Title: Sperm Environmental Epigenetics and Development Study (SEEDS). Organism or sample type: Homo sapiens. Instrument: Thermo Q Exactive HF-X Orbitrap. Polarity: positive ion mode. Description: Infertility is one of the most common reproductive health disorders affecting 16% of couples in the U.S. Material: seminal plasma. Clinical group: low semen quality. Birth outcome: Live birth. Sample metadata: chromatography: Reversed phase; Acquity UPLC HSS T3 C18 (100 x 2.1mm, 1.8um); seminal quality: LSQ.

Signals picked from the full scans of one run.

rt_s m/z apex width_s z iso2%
55 112.0507 2.1e7 5 - -
55 339.1761 1.0e7 4 - -
55 553.2785 1.0e7 5 2 -
55 244.0928 7.8e6 6 - -
55 135.0842 6.1e6 4 - -
55 349.1105 3.7e6 5 - -
55 219.0977 3.7e6 6 - -
55 224.0677 2.1e6 7 - -
55 127.1232 2.1e6 25 - -
55 216.1232 1.3e6 11 - -
56 315.1662 1.9e7 5 1 -
56 372.1877 1.8e7 5 - -
56 140.0683 1.6e7 5 - -
56 252.0954 1.4e7 4 1 -
56 119.0834 1.2e7 5 - -
56 130.0976 8.6e6 5 - -
56 97.0120 4.7e6 5 - -
56 116.9983 3.6e6 4 - -
56 172.1332 3.2e6 5 - -
58 233.1132 2.4e6 7 - -
59 196.0606 2.3e7 5 - -
59 318.8229 2.2e7 3 - -
59 213.0870 1.2e7 5 - -
59 171.0765 9.5e6 6 - -
59 195.0766 9.4e6 6 - -
59 205.1206 9.2e6 5 - -
59 212.1031 6.5e6 6 - -
59 125.0711 3.2e6 6 - -
59 86.0318 2.4e6 9 - -
59 128.0456 8.2e5 13 - -
60 144.1021 1.5e7 6 - -
60 353.1743 8.6e6 4 - -
60 189.1235 5.4e6 6 - -
60 118.0501 2.5e6 5 - -
60 102.0914 2.2e6 31 - -
60 219.1341 2.0e6 5 - -
60 246.9536 1.8e6 5 - -
60 202.9865 1.7e6 6 - -
60 100.1122 1.5e6 9 - -
60 167.9717 1.1e6 5 - -
60 330.9971 1.1e6 5 - -
60 173.9612 1.0e6 6 - -
60 172.9926 1.0e6 15 - -
60 220.9972 8.9e5 8 - -
61 199.0215 1.5e7 7 - -
61 166.0864 8.6e6 5 - -
61 150.9690 7.8e6 6 - -
61 169.0109 7.4e6 6 - -
61 102.9704 7.2e6 18 - -
61 163.9767 5.7e6 17 - -
61 120.9810 4.4e6 18 - -
61 284.1242 4.2e6 6 - -
61 84.9598 4.1e6 18 - -
61 149.9612 3.2e6 19 - -
61 115.0504 3.1e6 5 - -
61 164.9847 3.1e6 6 - -
61 116.9861 2.9e6 6 - -
61 259.0425 2.8e6 6 - -
61 219.0500 2.6e6 11 - -
61 159.0134 2.4e6 7 - -
61 134.9966 2.1e6 6 - -
61 181.9873 1.4e6 6 - -
61 173.0290 1.3e6 8 - -
61 191.9721 1.3e6 27 - -
61 187.0216 9.3e5 5 - -
61 177.9563 8.4e5 20 - -
61 187.0081 8.3e5 15 - -
62 113.0347 1.7e7 5 - -
62 147.0290 1.6e7 5 - -
62 134.1177 1.3e7 9 1 -
62 203.1028 1.1e7 7 - -
62 244.1180 5.9e6 5 - -
62 228.0867 3.4e6 6 - -
62 290.9798 3.0e6 6 - -
62 143.0340 2.2e6 7 - -
62 128.1072 1.4e6 6 - -
63 394.9537 2.3e7 4 - -
63 448.4682 1.8e7 4 - -
63 373.1719 1.1e7 4 - -
63 126.0552 7.6e6 26 - -
63 400.1329 6.2e6 6 - -
63 158.1178 5.3e6 3 - -
63 173.0423 5.0e6 5 - -
63 231.0977 4.4e6 6 - -
63 140.0708 2.5e6 6 - -
63 124.0759 2.5e6 5 - -
63 232.9744 2.1e6 6 - -
63 360.1401 2.1e6 5 - -
63 221.9823 1.9e6 5 - -
63 379.1483 1.9e6 5 - -
63 94.5360 1.8e6 5 - -
63 259.0925 1.7e6 6 - -
63 133.0497 1.7e6 5 - -
63 185.0923 1.6e6 6 - -
63 112.0758 1.2e6 10 - -
63 94.5369 1.2e6 5 - -
63 118.9792 8.2e5 7 - -
65 113.0210 1.8e7 6 - -
65 174.9916 1.8e7 6 1 -
65 233.9822 1.4e7 5 - -
65 234.9900 1.3e7 5 - -
65 128.0708 8.7e6 18 - -
65 193.0022 7.0e6 6 - -
65 145.1337 6.2e6 5 - -
65 315.0190 5.6e6 5 - -
65 265.0231 5.5e6 5 - -
65 110.0714 5.2e6 4 - -
65 135.0030 5.1e6 5 - -
65 219.0177 4.1e6 5 - -
65 119.0180 3.9e6 6 - -
65 110.0125 3.6e6 5 - -
65 205.0289 3.6e6 5 - -
65 90.9478 3.2e6 10 - -
65 104.9635 3.1e6 10 - -
65 237.0283 2.9e6 5 - -
65 112.0394 2.9e6 5 - -
65 116.9635 2.7e6 5 - -
65 162.9690 2.3e6 5 - -
65 132.0258 2.3e6 6 - -
65 208.9744 2.2e6 5 - -
65 144.9584 2.1e6 8 - -
65 257.0135 2.1e6 5 - -
65 236.9905 2.0e6 5 - -
65 280.9955 1.9e6 5 - -
65 151.9768 1.8e6 5 - -
65 205.9875 1.8e6 6 - -
65 188.9686 1.8e6 5 - -
65 203.2232 1.7e6 6 - -
65 207.0177 1.5e6 5 - -
65 231.9668 1.4e6 5 - -
65 222.9900 1.4e6 5 - -
65 122.9741 1.4e6 12 - -
65 134.9741 1.2e6 5 - -
65 167.0299 1.2e6 7 - -
65 185.0671 1.2e6 6 - -
65 198.0287 1.2e6 5 - -
65 193.9874 1.2e6 5 - -
65 184.9926 1.1e6 5 - -
65 220.5576 1.1e6 5 - -
65 202.1075 1.1e6 6 - -
65 176.9846 1.1e6 10 - -
65 185.0423 1.0e6 12 - -
65 179.9717 1.0e6 5 - -
65 146.9966 1.0e6 7 - -
65 237.0794 1.0e6 25 - -
65 175.9768 1.0e6 5 - -
65 150.0531 9.7e5 7 - -
65 177.0247 9.4e5 5 - -
65 156.1022 9.2e5 6 - -
65 203.9723 8.7e5 7 - -
66 151.0619 4.6e6 3 - -
66 220.1180 4.0e6 7 - -
66 178.0864 3.5e6 5 - -
66 184.0970 2.2e6 8 - -
66 175.5417 1.7e6 5 - -
66 289.1268 1.7e6 5 - -
66 126.0260 1.2e6 9 - -
66 199.0082 1.2e6 5 - -
67 171.0266 2.2e7 7 1 -
67 147.0286 2.2e7 4 - -
67 247.1401 7.9e6 3 - -
67 161.0102 7.2e6 7 - -
67 202.1915 2.2e6 6 - -
67 215.1390 1.4e6 8 - -
67 149.0446 1.0e6 6 - -
67 488.2295 8.2e5 6 - -
68 209.0639 5.6e6 7 - -
68 229.1548 4.4e6 44 - -
68 129.0169 4.4e6 17 - -
68 352.0631 4.2e6 7 - -
68 129.0155 3.5e6 3 - -
68 216.0868 2.7e6 9 - -
68 465.1832 2.2e6 4 - -
68 129.0146 1.9e6 3 - -
68 99.0441 1.9e6 15 - -
68 306.0819 1.5e6 9 - -
68 163.0602 1.3e6 31 - -
68 102.1278 1.3e6 9 - -
68 97.0398 8.7e5 220 - -
69 140.0061 2.0e7 9 1 -
69 437.9730 1.9e7 9 - -
69 186.0763 1.9e7 14 - -
69 250.1285 1.7e7 4 1 -
69 171.0288 1.6e7 4 1 -
69 217.0205 1.5e7 9 - -
69 148.0323 1.3e7 4 - -
69 143.0340 1.2e7 9 - -
69 393.9830 1.1e7 9 - -
69 158.0167 8.1e6 4 - -
69 232.1180 7.4e6 5 1 -
69 199.0827 7.1e6 7 - -
69 176.0272 6.5e6 4 - -
69 291.0111 6.0e6 4 - -
69 112.0111 5.7e6 4 - -
69 181.0722 5.3e6 8 - -
69 189.0395 5.3e6 4 - -
69 125.0235 5.0e6 4 - -
69 131.0227 4.8e6 4 - -
69 361.9195 4.6e6 4 - -
69 129.0216 3.9e6 4 - -
69 310.1132 3.8e6 9 - -
69 439.9845 3.7e6 9 - -
69 381.6850 3.7e6 4 - -
69 362.1702 3.6e6 4 - -
69 101.0234 3.4e6 4 - -
69 119.0341 3.2e6 9 - -
69 207.0500 3.1e6 4 - -
69 157.0722 2.7e6 6 - -
69 141.0069 2.5e6 4 - -
69 528.1231 2.5e6 5 - -
69 482.2239 2.4e6 5 3 -
69 75.0442 1.9e6 10 - -
69 304.1138 1.5e6 6 - -
69 214.1074 1.4e6 6 - -
69 129.0226 1.1e6 4 - -
69 129.0240 8.2e5 7 - -
70 472.6956 1.9e7 4 - -
70 170.0328 1.5e7 5 - -
70 171.0399 6.1e6 5 - -
70 124.0389 1.6e6 21 - -
72 185.0307 8.1e6 5 - -
72 423.0083 5.7e6 9 1 -
72 333.1768 4.3e6 6 - -
72 377.0576 2.6e6 5 - -
72 189.1235 1.6e6 6 - -
72 226.0687 1.5e6 21 - -
72 215.0211 6.9e6 7 - -
72 615.0358 2.6e6 8 1 -
72 214.8192 1.6e6 7 - -
72 179.9998 1.4e6 8 - -
72 409.0475 1.2e6 7 - -
72 214.9945 1.1e6 7 - -
72 215.2137 9.6e5 7 - -
72 182.0814 9.5e5 5 - -
74 258.1085 1.1e7 6 1 -
74 230.9902 9.9e6 9 - -
74 215.0224 7.4e6 9 - -
74 409.0195 5.2e6 9 1 -
74 212.5095 5.2e6 10 2 -
74 428.9782 4.8e6 9 1 -
74 247.1289 4.1e6 8 - -
74 280.0904 3.9e6 6 - -
74 436.1064 3.8e6 9 1 -
74 211.0644 3.0e6 9 - -
74 215.0362 2.2e6 7 - -
74 440.9805 2.1e6 9 - -
74 391.5172 1.7e6 4 - -
74 241.0820 1.5e6 6 - -
74 218.0237 1.2e6 5 - -
74 152.0708 1.1e6 10 - -
74 442.9766 1.1e6 7 - -
74 177.0281 1.0e6 7 - -
74 305.9673 9.0e5 10 - -
75 172.0969 3.0e6 6 - -
75 394.6449 2.8e6 6 - -
75 313.0643 9.8e5 6 - -
76 113.0232 7.3e6 5 1 -
76 292.9590 6.4e6 12 1 12
76 276.9868 3.9e6 11 - -
76 248.9918 1.5e6 11 - -
76 137.0582 9.6e5 7 - -
76 264.9641 8.4e5 8 - -
77 159.0279 2.3e7 5 - -
77 138.0430 2.2e7 5 - -
77 420.1879 7.2e6 4 - -
77 302.0983 5.6e6 7 - -
77 291.9512 3.4e6 7 - -
77 139.0502 3.2e6 5 - -
77 319.1401 2.7e6 6 - -
77 324.0803 1.7e6 7 - -
77 172.9924 1.7e6 4 - -
77 246.1338 1.4e6 6 - -
77 226.5393 1.0e6 5 - -
77 134.0051 9.6e5 7 - -
77 227.0223 8.4e5 48 - -
79 136.0760 1.4e7 5 - -
79 113.0234 1.4e7 4 1 -
79 102.9704 1.2e7 12 - -
79 660.3320 3.5e6 5 - -
79 144.9977 2.9e6 19 - -
79 91.0543 2.2e6 6 - -
79 181.0109 1.7e6 5 - -
79 190.9639 1.7e6 5 - -
79 99.0441 1.7e6 22 - -
79 191.9722 1.6e6 18 - -
79 174.9916 1.5e6 6 - -
79 161.0122 1.1e6 11 - -
79 187.0579 9.8e5 12 - -
79 214.9865 9.4e5 7 - -
80 154.0865 1.0e6 6 - -
81 251.1245 5.9e6 5 - -
81 337.1652 4.6e6 6 3 -
82 111.0110 2.2e7 5 - -
82 96.9953 1.9e7 5 - -
82 338.0881 1.8e7 5 - -
82 178.0576 1.5e7 5 1 -
82 306.1004 1.2e7 6 - -
82 266.9982 1.1e7 6 1 -
82 149.0267 1.1e7 5 - -
82 336.0968 9.5e6 5 - -
82 160.0470 7.8e6 5 - -
82 223.0472 7.8e6 4 - -
82 131.0161 7.4e6 5 - -
82 297.0314 6.9e6 6 - -
82 461.0596 6.3e6 5 - -
82 191.0736 6.0e6 5 - -
82 188.9883 5.8e6 5 - -
82 136.0106 5.3e6 5 1 -
82 251.0348 4.4e6 5 - -
82 123.0110 4.1e6 5 - -
82 351.0742 3.9e6 6 - -
82 117.0004 3.7e6 5 - -
82 232.5543 3.6e6 4 - -
82 447.1327 3.4e6 5 - -
82 147.0474 3.4e6 5 - -
82 237.0246 3.4e6 6 - -
82 251.0259 3.1e6 6 - -
82 240.0386 2.8e6 4 - -
82 275.0347 2.4e6 5 - -
82 313.0037 2.4e6 6 - -
82 230.1056 2.4e6 5 - -
82 249.0764 2.3e6 6 - -
82 233.0510 2.2e6 5 - -
82 311.9958 2.0e6 6 - -
82 78.9847 1.8e6 5 - -
82 257.0241 1.7e6 5 - -
82 125.0267 1.7e6 5 - -
82 133.0317 1.7e6 6 - -
82 380.1373 1.5e6 5 - -
82 192.1020 1.5e6 4 - -
82 236.5616 1.4e6 7 - -
82 237.0901 1.3e6 6 - -
82 213.0233 1.2e6 6 - -
82 105.0003 1.1e6 5 - -
82 289.0218 1.1e6 6 - -
82 199.0090 1.0e6 5 - -
82 459.0256 1.0e6 6 - -
82 308.0013 9.3e5 5 - -
83 346.1245 9.9e6 5 - -
83 224.0633 3.6e6 56 - -
83 126.0168 3.0e6 7 - -
83 81.0700 1.8e6 62 - -
83 222.0305 1.8e6 5 - -
83 115.0391 1.5e6 7 - -
83 265.9904 1.4e6 6 - -
83 171.0325 1.2e6 9 - -
83 129.1388 8.9e5 14 - -
83 164.0428 8.2e5 6 - -
85 96.0445 1.6e7 5 - -
85 152.0320 1.6e7 9 - -
85 190.5380 2.5e6 6 - -
85 139.0504 2.5e6 5 - -
85 229.9748 2.4e6 5 - -
85 140.0684 2.3e6 7 - -
85 615.2852 1.8e6 5 - -
85 129.0525 1.5e6 6 - -
85 129.0548 9.5e5 13 - -
85 225.6574 9.4e5 5 - -
86 190.1075 1.8e6 8 - -
87 197.0059 1.5e7 4 - -
87 157.0134 1.4e7 5 - -
87 111.0079 9.4e6 5 - -
87 175.0239 3.8e6 5 - -
87 162.0762 2.8e6 8 - -
87 134.9967 2.6e6 19 - -
87 184.0582 1.7e6 4 - -
87 176.9846 9.1e5 11 - -
87 202.9639 8.7e5 5 - -
87 125.9612 8.7e5 9 - -
87 123.9456 8.2e5 16 - -
89 237.4735 1.2e7 5 - -
89 150.9690 1.0e7 11 - -
89 352.6822 1.0e7 4 - -
89 120.9810 9.4e6 17 - -
89 154.0476 6.4e6 4 - -
89 132.0657 4.9e6 5 - -
89 87.0442 4.2e6 6 - -
89 90.9478 3.8e6 19 - -
89 116.1071 1.5e6 5 - -
89 186.1490 1.5e6 6 - -
89 122.9741 1.1e6 10 - -
89 161.0123 1.1e6 7 - -
90 102.9704 1.5e7 6 - -
90 311.1380 1.3e7 4 - -
90 119.0492 1.0e7 4 - -
90 136.9534 8.9e6 17 - -
90 297.0825 8.8e6 36 - -
90 107.0492 7.9e6 6 - -
90 163.9768 7.0e6 11 - -
90 294.1165 6.3e6 5 - -
90 86.0965 3.9e6 8 - -
90 159.0133 3.6e6 11 - -
90 299.0617 3.3e6 47 - -
90 164.9846 2.7e6 12 - -
90 104.9635 2.6e6 12 - -
90 225.0430 2.4e6 63 - -
90 225.0605 2.3e6 64 - -
90 148.9760 2.1e6 17 - -
90 173.0290 2.0e6 20 - -
90 160.1333 1.8e6 6 - -
